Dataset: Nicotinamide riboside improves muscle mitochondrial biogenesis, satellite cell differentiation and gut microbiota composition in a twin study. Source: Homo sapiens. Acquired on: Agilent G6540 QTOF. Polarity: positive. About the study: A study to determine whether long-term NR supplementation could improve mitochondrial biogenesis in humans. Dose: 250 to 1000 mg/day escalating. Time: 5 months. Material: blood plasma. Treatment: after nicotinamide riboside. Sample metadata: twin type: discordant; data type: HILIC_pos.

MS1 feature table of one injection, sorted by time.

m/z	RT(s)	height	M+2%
336.314	235	9.9e2	-
688.520	235	4.1e2	-
428.338	236	7.2e2	-
309.297	236	4.0e2	-
466.290	236	4.3e2	-
208.134	236	4.1e2	-
276.198	236	3.9e2	-
226.178	237	7.3e2	-
385.349	237	4.8e2	-
123.055	237	3.8e2	-
200.129	238	1.1e3	-
141.066	238	7.9e2	-
276.196	238	6.8e2	-
114.092	238	4.8e2	-
234.222	238	4.7e2	-
81.988	238	4.0e2	-
319.284	238	4.0e2	-
96.922	238	7.8e2	-
350.326	239	2.0e3	-
288.290	239	1.8e3	-
395.356	239	1.1e3	-
158.153	239	7.8e2	-
109.076	239	6.7e2	-
410.348	239	5.3e2	-
382.378	239	5.0e2	-
272.233	239	4.7e2	-
372.274	239	3.8e2	-
122.081	239	7.3e2	-
153.138	239	4.9e2	-
280.239	239	4.6e2	-
454.374	239	4.6e2	-
229.196	239	4.5e2	-
325.203	239	4.4e2	-
227.209	239	4.0e2	-
664.460	240	1.2e3	-
127.086	240	4.4e2	-
392.247	240	4.3e2	-
392.288	240	3.8e2	-
266.223	241	7.9e2	-
285.299	241	6.3e2	-
658.510	241	1.0e3	-
210.161	241	5.1e2	-
155.118	241	4.8e2	-
380.337	242	1.7e3	-
333.299	242	8.2e2	-
242.222	242	7.5e2	-
125.107	242	2.2e3	-
199.131	242	8.2e2	-
251.186	242	7.7e2	-
628.498	242	7.1e2	-
672.528	242	5.4e2	-
227.175	243	1.3e3	-
181.134	243	4.2e2	-
261.181	244	1.9e3	-
527.434	244	1.1e3	-
336.310	244	7.3e2	-
204.172	244	7.0e2	-
644.493	244	6.8e2	-
453.344	244	4.4e2	-
139.123	244	1.6e3	-
601.466	244	4.6e2	-
122.057	245	4.4e2	-
158.040	246	8.1e2	-
85.084	246	4.8e2	-
601.473	246	4.4e2	-
174.124	246	2.4e3	-
289.291	246	6.6e2	-
158.154	247	6.6e2	-
243.288	247	9.2e2	-
193.143	247	7.1e2	-
242.222	247	6.0e2	-
316.320	247	5.6e2	-
262.253	247	5.0e2	-
282.279	248	5.7e2	-
181.170	248	4.3e2	-
347.312	248	4.2e2	-
143.117	249	1.2e3	-
276.196	249	7.3e2	-
111.055	249	4.1e2	-
679.511	249	8.9e2	-
312.325	249	8.2e2	-
382.380	249	7.2e2	-
146.093	250	2.0e3	-
244.193	250	1.0e3	-
336.311	250	9.0e2	-
146.116	250	5.7e2	-
325.202	250	5.0e2	-
152.070	250	4.3e2	-
114.091	250	3.9e2	-
226.182	250	6.3e2	-
541.451	250	6.0e2	-
213.196	250	5.2e2	-
153.102	250	4.7e2	-
319.284	250	4.5e2	-
585.480	250	3.9e2	-
124.087	251	2.0e3	-
175.144	251	1.1e3	-
122.053	251	6.0e2	-
333.300	251	5.2e2	-
175.072	252	1.5e3	-
358.094	252	5.7e2	-
381.340	252	5.3e2	-
157.170	252	4.3e2	-
363.310	252	6.8e2	-
256.177	252	5.0e2	-
223.152	252	4.9e2	-
340.259	252	4.6e2	-
151.096	253	2.0e3	-
122.081	253	5.9e2	-
107.070	253	5.0e2	-
243.206	253	4.3e2	-
127.086	253	4.0e2	-
129.102	253	1.1e3	-
212.141	253	8.6e2	-
246.108	254	1.7e3	-
496.340	254	1.2e3	-
828.536	254	1.0e3	-
243.135	254	6.5e2	-
529.221	254	5.7e2	-
520.337	254	5.6e2	-
171.148	254	4.3e2	-
659.512	254	4.1e2	-
149.060	255	2.2e3	-
258.109	255	1.3e3	-
103.054	255	1.2e3	-
226.024	255	9.4e2	-
126.066	255	8.3e2	-
210.161	255	7.6e2	-
210.050	255	7.5e2	-
378.326	255	5.0e2	-
458.184	255	4.2e2	-
375.100	255	8.3e2	-
402.097	255	7.3e2	-
145.984	255	5.3e2	-
680.511	255	5.1e2	-
422.348	255	5.1e2	-
111.091	255	4.9e2	-
372.275	255	4.3e2	-
175.108	256	1.2e3	-
384.348	257	1.1e3	-
537.535	257	1.0e3	-
157.133	257	8.5e2	-
312.230	257	8.2e2	-
195.185	257	6.0e2	-
392.289	257	5.4e2	-
169.132	257	3.9e2	-
428.336	258	8.7e2	-
409.372	258	6.2e2	-
290.106	258	4.9e2	-
222.113	258	4.9e2	-
80.947	258	4.8e2	-
424.200	258	4.6e2	-
312.157	258	1.1e3	-
114.063	258	7.8e2	-
257.221	258	6.3e2	-
495.239	258	5.0e2	-
195.148	258	4.6e2	-
172.098	259	2.1e3	-
447.202	259	1.4e3	-
394.162	259	1.0e3	-
795.552	259	7.7e2	-
794.549	259	7.5e2	-
483.179	259	7.1e2	-
364.142	259	5.6e2	-
758.568	259	4.8e2	-
408.180	260	9.2e2	-
262.252	260	6.4e2	-
435.182	260	4.5e2	-
385.349	260	4.5e2	-
266.105	260	3.9e2	-
199.132	260	9.3e2	-
565.566	260	7.1e2	-
316.318	260	5.7e2	-
59.060	260	4.7e2	-
117.058	261	1.5e3	-
212.143	261	1.1e3	-
346.153	261	9.5e2	-
432.120	261	9.3e2	-
469.435	261	7.1e2	-
131.071	261	6.6e2	-
446.135	261	6.5e2	-
491.105	261	5.4e2	-
256.175	261	5.2e2	-
473.134	261	5.1e2	-
593.192	261	5.0e2	-
528.198	261	4.9e2	-
276.193	261	4.4e2	-
354.335	261	3.8e2	-
115.054	261	2.2e3	-
142.065	261	1.9e3	-
170.060	261	1.8e3	-
249.135	261	1.3e3	-
666.186	261	1.2e3	-
265.035	261	1.1e3	-
688.172	261	1.1e3	-
870.278	261	1.1e3	-
218.093	261	1.1e3	-
475.132	261	8.6e2	-
160.076	261	8.2e2	-
541.233	261	7.7e2	-
568.232	261	5.5e2	-
598.253	261	5.3e2	-
346.072	261	4.5e2	-
196.023	262	1.1e3	-
157.076	262	9.0e2	-
247.049	262	8.8e2	-
702.164	262	7.3e2	-
181.134	262	5.4e2	-
136.074	262	4.7e2	-
362.157	262	4.4e2	-
375.099	263	1.4e3	-
114.055	263	1.1e3	-
168.123	263	8.3e2	-
867.544	263	6.5e2	-
425.364	263	6.1e2	-
229.197	263	6.0e2	-
295.211	263	5.0e2	-
197.128	264	6.1e2	-
203.063	264	4.8e2	-
192.138	264	2.0e3	-
72.080	264	6.3e2	-
299.138	264	4.5e2	-
288.225	265	4.2e2	-
497.423	266	7.4e2	-
226.182	266	6.1e2	-
316.322	266	4.3e2	-
89.059	266	4.2e2	-
234.222	266	4.1e2	-
385.350	266	4.0e2	-
222.111	267	5.4e2	-
127.087	267	4.9e2	-
96.921	267	4.8e2	-
285.299	267	4.8e2	-
212.146	268	6.8e2	-
109.076	268	6.1e2	-
174.124	268	5.8e2	-
409.374	268	5.0e2	-
309.228	268	4.7e2	-
202.180	268	3.9e2	-
141.101	268	8.1e2	-
122.054	268	7.3e2	-
333.300	268	4.9e2	-
227.175	269	9.5e2	-
538.535	269	4.7e2	-
263.139	269	2.1e3	-
924.013	269	5.3e2	-
243.134	269	4.3e2	-
430.159	269	3.9e2	-
182.128	269	3.9e2	-
146.980	270	2.2e3	-
202.119	270	2.2e3	-
102.091	270	9.8e2	-
225.125	270	7.1e2	-
171.150	270	5.3e2	-
114.091	270	4.0e2	-
146.081	271	6.8e2	-
193.141	271	4.1e2	-
150.114	271	4.0e2	-
391.284	271	1.4e3	-
244.191	271	9.6e2	-
160.096	271	6.6e2	-
325.203	271	3.8e2	-
227.174	272	1.0e3	-
469.436	272	5.3e2	-
365.346	272	4.6e2	-
69.070	272	1.1e3	-
408.179	272	1.0e3	-
336.315	272	7.7e2	-
154.085	272	6.6e2	-
483.179	272	6.2e2	-
312.156	272	6.1e2	-
364.141	272	5.5e2	-
378.324	272	5.0e2	-
495.236	272	4.7e2	-
337.143	273	1.8e3	-
158.067	273	1.6e3	-
794.548	273	9.9e2	-
394.165	273	8.4e2	-
428.337	273	6.9e2	-
244.194	273	6.6e2	-
237.170	273	6.0e2	-
391.341	273	5.1e2	-
424.199	274	6.1e2	-
251.183	274	4.8e2	-
96.921	274	4.4e2	-
145.985	274	4.2e2	-
193.143	275	9.0e2	-
156.112	275	7.0e2	-
513.416	275	5.1e2	-
359.125	275	8.8e2	-
243.288	275	6.7e2	-
295.213	275	5.0e2	-
209.138	275	4.0e2	-
114.065	276	5.9e2	-
243.207	276	4.6e2	-
224.129	277	1.3e3	-
105.954	277	8.4e2	-
208.134	277	5.3e2	-
435.320	277	4.7e2	-
195.123	277	2.1e3	-
382.380	277	9.7e2	-
222.113	277	6.5e2	-
538.537	277	5.7e2	-
430.162	277	5.0e2	-
130.050	278	8.8e2	-
180.049	278	8.0e2	-
142.097	278	7.7e2	-
322.284	278	5.6e2	-
257.223	278	4.8e2	-
141.102	278	4.2e2	-
241.155	279	9.2e2	-
358.094	279	5.9e2	-
272.235	279	5.0e2	-
300.200	279	4.6e2	-
199.127	279	4.5e2	-
122.081	279	2.3e3	-
103.956	279	1.6e3	-
707.489	280	8.9e2	-
80.948	280	7.4e2	-
122.053	280	6.6e2	-
200.128	280	5.6e2	-
212.142	280	5.6e2	-
316.322	280	5.4e2	-
157.134	280	4.5e2	-
413.267	280	7.7e2	-
571.459	280	5.2e2	-
406.328	281	4.8e2	-
399.308	282	1.4e3	-
1485.213	282	4.7e2	-
1553.705	282	4.5e2	-
1588.701	282	4.2e2	-
1076.793	282	1.2e3	-
1179.781	282	8.2e2	-
1043.298	282	4.7e2	-
500.906	282	4.1e2	-
1280.752	283	1.0e3	-
736.856	283	6.1e2	-
531.383	283	5.7e2	-
65.606	283	5.3e2	-
429.319	283	5.2e2	-
1587.192	283	4.7e2	-
1519.708	283	4.5e2	-
304.102	283	1.5e3	-
839.843	283	1.0e3	-
1008.804	283	9.1e2	-
443.335	284	1.3e3	-
1043.803	284	1.1e3	-
457.350	284	6.6e2	-
501.374	284	6.1e2	-
1145.283	284	5.9e2	-
1213.268	284	4.8e2	-
77.073	284	4.7e2	-
106.046	284	4.5e2	-
668.868	284	3.9e2	-
1112.793	285	4.1e2	-
413.322	285	8.4e2	-
804.846	285	7.9e2	-
1111.287	285	6.3e2	-
840.841	285	4.5e2	-
575.415	285	4.3e2	-
1484.719	286	1.1e3	-
487.361	286	7.6e2	-
273.168	286	6.8e2	-
1383.240	286	6.7e2	-
1179.287	286	6.6e2	-
369.298	286	6.5e2	-
385.292	286	5.8e2	-
1553.220	286	5.5e2	-
102.425	286	4.2e2	-
1518.714	286	2.4e3	-
355.282	286	1.3e3	-
1212.769	286	1.2e3	-
1144.783	286	1.2e3	-
273.165	286	8.1e2	-
1009.309	286	7.4e2	-
1213.279	286	6.4e2	-
1179.273	286	4.2e2	-
1180.783	286	4.1e2	-
1280.758	287	1.2e3	-
872.831	287	7.4e2	-
1247.266	287	6.2e2	-
1349.249	287	6.0e2	-
907.333	287	5.0e2	-
1044.804	287	3.8e2	-
1586.699	288	2.0e3	-
140.068	288	1.9e3	-
217.105	288	1.2e3	-
1348.745	288	1.1e3	-
1552.703	288	1.1e3	-
940.819	288	1.0e3	-
559.520	288	5.8e2	-
1417.233	288	5.2e2	-
1553.200	288	5.1e2	-
259.152	288	5.0e2	-
941.319	288	4.5e2	-
1416.732	288	8.4e2	-
227.173	288	6.3e2	-
1077.302	288	6.1e2	-
1451.228	288	4.9e2	-
1111.791	289	1.1e3	-
